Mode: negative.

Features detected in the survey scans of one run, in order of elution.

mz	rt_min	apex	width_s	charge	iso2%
402.885	18.44	2.7e5	20	-	-
162.903	18.44	1.9e5	12	-	-
228.838	18.44	1.9e5	4	-	-
82.087	18.44	1.8e5	7	-	-
163.994	18.44	1.7e5	25	-	-
400.651	18.44	1.2e5	11	-	-
101.013	18.44	1.1e5	20	-	-
83.726	18.44	1.0e5	29	-	-
72.535	18.44	9.1e4	10	-	-
348.060	18.44	7.8e4	20	-	-
699.778	18.44	7.8e4	7	-	-
395.897	18.44	7.1e4	4	-	-
674.302	18.44	7.0e4	6	-	-
483.875	18.44	6.8e4	26	-	-
648.791	18.44	6.7e4	6	-	-
400.847	18.46	3.8e5	23	-	-
369.387	18.46	1.2e5	9	-	-
898.212	18.46	4.2e5	16	-	-
932.700	18.46	2.7e5	23	-	-
951.196	18.46	2.0e5	12	-	-
388.889	18.46	1.9e5	19	-	-
527.331	18.46	1.6e5	12	-	-
98.025	18.46	1.4e5	10	-	-
95.980	18.46	1.3e5	12	-	-
363.887	18.46	1.2e5	29	-	-
966.353	18.46	1.1e5	6	-	-
417.904	18.46	1.0e5	17	-	-
574.822	18.46	9.3e4	10	-	-
481.858	18.46	8.4e4	10	-	-
121.959	18.46	8.3e4	6	-	-
390.924	18.46	6.8e4	15	-	-
522.864	18.48	4.9e5	26	-	-
296.920	18.48	3.3e5	27	-	-
378.887	18.48	2.0e5	17	-	-
601.807	18.48	1.3e5	9	-	-
256.927	18.49	5.1e5	29	-	-
895.376	18.49	5.0e5	22	-	-
91.640	18.49	4.9e5	23	-	-
246.898	18.49	3.2e5	29	-	-
754.424	18.49	3.2e5	19	-	-
860.389	18.49	3.2e5	13	-	-
165.974	18.49	3.2e5	19	-	-
726.781	18.49	2.9e5	12	-	-
866.726	18.49	2.9e5	19	-	-
692.787	18.49	2.8e5	25	-	-
468.856	18.49	2.5e5	16	-	-
931.196	18.49	2.5e5	19	-	-
813.739	18.49	2.4e5	9	-	-
706.786	18.49	2.3e5	15	-	-
825.399	18.49	2.3e5	15	-	-
147.963	18.49	2.1e5	35	-	-
76.200	18.49	2.1e5	6	-	-
684.113	18.49	1.9e5	10	-	-
70.313	18.49	1.9e5	6	-	-
156.955	18.49	1.9e5	28	-	-
100.002	18.49	1.8e5	20	-	-
400.661	18.49	1.7e5	9	-	-
600.818	18.49	1.7e5	6	-	-
449.862	18.49	1.6e5	23	-	-
586.820	18.49	1.3e5	15	-	-
205.966	18.49	1.1e5	9	-	-
143.108	18.49	1.1e5	7	-	-
694.805	18.49	1.1e5	15	-	-
646.792	18.49	1.1e5	15	-	-
271.939	18.49	1.0e5	10	-	-
697.444	18.49	9.5e4	7	-	-
93.861	18.49	9.4e4	19	-	-
684.448	18.49	8.6e4	7	-	-
350.931	18.49	7.7e4	15	-	-
580.314	18.50	3.7e5	17	2	-
440.621	18.50	5.0e4	6	-	-
825.233	18.51	5.1e5	20	-	-
362.892	18.51	4.6e5	17	-	-
567.833	18.51	4.0e5	3	-	-
79.865	18.51	3.9e5	19	-	-
465.857	18.51	3.7e5	23	-	-
588.837	18.51	3.7e5	20	-	-
237.933	18.51	2.9e5	28	-	-
392.856	18.51	2.6e5	19	-	-
931.028	18.51	2.0e5	6	-	-
188.872	18.51	2.0e5	19	-	-
648.122	18.51	2.0e5	13	-	-
590.817	18.51	1.9e5	22	-	-
134.973	18.51	1.7e5	32	-	-
271.946	18.51	1.3e5	19	-	-
100.219	18.51	1.3e5	26	-	-
138.999	18.51	1.3e5	12	-	-
571.823	18.51	1.2e5	3	-	-
225.969	18.51	1.2e5	10	-	-
489.854	18.51	1.1e5	12	-	-
288.888	18.51	1.1e5	19	-	-
254.929	18.51	6.1e4	6	-	-
367.700	18.51	6.0e4	12	-	-
257.923	18.53	1.5e5	27	-	-
614.805	18.53	5.2e5	25	-	-
845.231	18.53	4.3e5	16	-	-
269.928	18.53	3.8e5	23	-	-
966.018	18.53	3.8e5	17	-	-
825.064	18.53	3.7e5	10	-	-
878.217	18.53	3.6e5	19	-	-
789.745	18.53	3.2e5	12	-	-
188.949	18.53	2.9e5	17	-	-
122.972	18.53	2.8e5	16	-	-
315.403	18.53	2.2e5	17	-	-
335.399	18.53	2.1e5	12	-	-
719.100	18.53	2.1e5	6	-	-
732.765	18.53	2.0e5	10	-	-
896.044	18.53	2.0e5	6	-	-
270.929	18.53	1.9e5	26	-	-
91.638	18.53	1.4e5	29	-	-
311.931	18.53	9.1e4	7	-	-
456.896	18.53	9.1e4	25	-	-
145.980	18.53	8.8e4	12	-	-
612.853	18.53	8.6e4	22	-	-
305.921	18.53	8.0e4	6	-	-
634.301	18.53	6.6e4	7	-	-
227.924	18.53	6.3e4	7	-	-
561.322	18.55	6.5e4	6	-	-
347.904	18.55	5.3e4	6	-	-
394.037	18.55	4.0e4	31	-	-
739.764	18.56	4.1e5	23	-	-
185.977	18.56	3.2e5	35	-	-
228.942	18.56	3.0e5	19	-	-
228.948	18.56	2.0e5	12	-	-
984.181	18.56	1.8e5	13	-	-
335.060	18.56	1.6e5	24	-	-
697.110	18.56	1.6e5	5	-	-
661.452	18.56	1.4e5	13	-	-
400.905	18.56	1.3e5	16	-	-
81.991	18.56	1.1e5	6	-	-
400.648	18.56	1.0e5	12	-	-
930.736	18.56	7.5e4	10	-	-
694.763	18.56	7.4e4	3	-	-
392.939	18.56	6.9e4	4	-	-
438.867	18.56	6.5e4	6	-	-
294.765	18.58	9.7e4	7	-	-
349.391	18.58	9.5e4	19	-	-
123.971	18.58	4.0e5	36	-	-
188.931	18.58	3.8e5	17	-	-
845.732	18.58	2.9e5	20	-	-
99.007	18.58	2.8e5	32	-	-
188.949	18.58	2.7e5	16	-	-
122.972	18.58	2.5e5	7	-	-
100.988	18.58	2.4e5	10	-	-
838.400	18.58	2.4e5	17	-	-
865.731	18.58	2.2e5	13	-	-
150.963	18.58	2.0e5	29	-	-
189.009	18.58	2.0e5	12	-	-
123.004	18.58	1.9e5	12	-	-
505.849	18.58	1.7e5	22	-	-
244.964	18.58	1.6e5	7	-	-
485.855	18.58	1.4e5	7	-	-
188.869	18.58	1.2e5	6	-	-
655.293	18.58	1.1e5	6	2	-
441.108	18.58	8.0e4	19	-	-
334.729	18.58	7.8e4	13	-	-
356.886	18.58	5.8e4	4	-	-
547.325	18.58	5.4e4	10	-	-
229.029	18.58	5.2e4	3	-	-
356.905	18.61	1.9e5	6	-	-
387.880	18.61	1.6e5	4	-	-
138.999	18.61	1.0e5	6	-	-
478.858	18.61	6.9e4	16	-	-
72.535	18.61	6.3e4	9	-	-
645.294	18.61	5.5e4	7	-	-
417.864	18.61	5.0e4	6	-	-
555.828	18.61	4.9e4	13	-	-
418.905	18.63	6.5e4	7	-	-
506.794	18.63	5.7e4	6	-	-
188.932	18.63	3.4e5	7	-	-
895.709	18.63	2.4e5	6	-	-
297.915	18.63	1.5e5	25	-	-
88.004	18.63	9.5e4	10	-	-
315.903	18.63	9.3e4	9	-	-
294.877	18.63	7.9e4	15	-	-
293.177	18.63	6.0e4	7	-	-
440.621	18.63	5.9e4	6	-	-
312.940	18.63	5.2e4	3	-	-
172.958	18.65	2.4e5	39	-	-
103.414	18.65	1.5e5	7	-	-
403.879	18.65	1.3e5	26	-	-
182.989	18.65	1.1e5	12	-	-
336.891	18.65	1.0e5	4	-	-
654.302	18.65	8.8e4	6	-	-
139.001	18.65	8.7e4	16	-	-
372.895	18.65	8.2e4	41	-	-
509.842	18.65	5.6e4	3	-	-
347.717	18.65	5.4e4	9	-	-
269.043	18.65	5.4e4	5	-	-
347.909	18.67	5.7e4	6	-	-
102.990	18.68	1.7e5	38	-	-
100.989	18.68	1.2e5	7	-	-
838.732	18.68	1.1e5	12	-	-
294.927	18.68	1.0e5	16	-	-
400.657	18.68	9.5e4	6	-	-
354.860	18.68	5.8e4	3	-	-
228.911	18.68	5.6e4	6	-	-
614.306	18.68	5.4e4	3	-	-
124.972	18.70	2.8e5	39	-	-
145.015	18.70	1.5e5	61	-	-
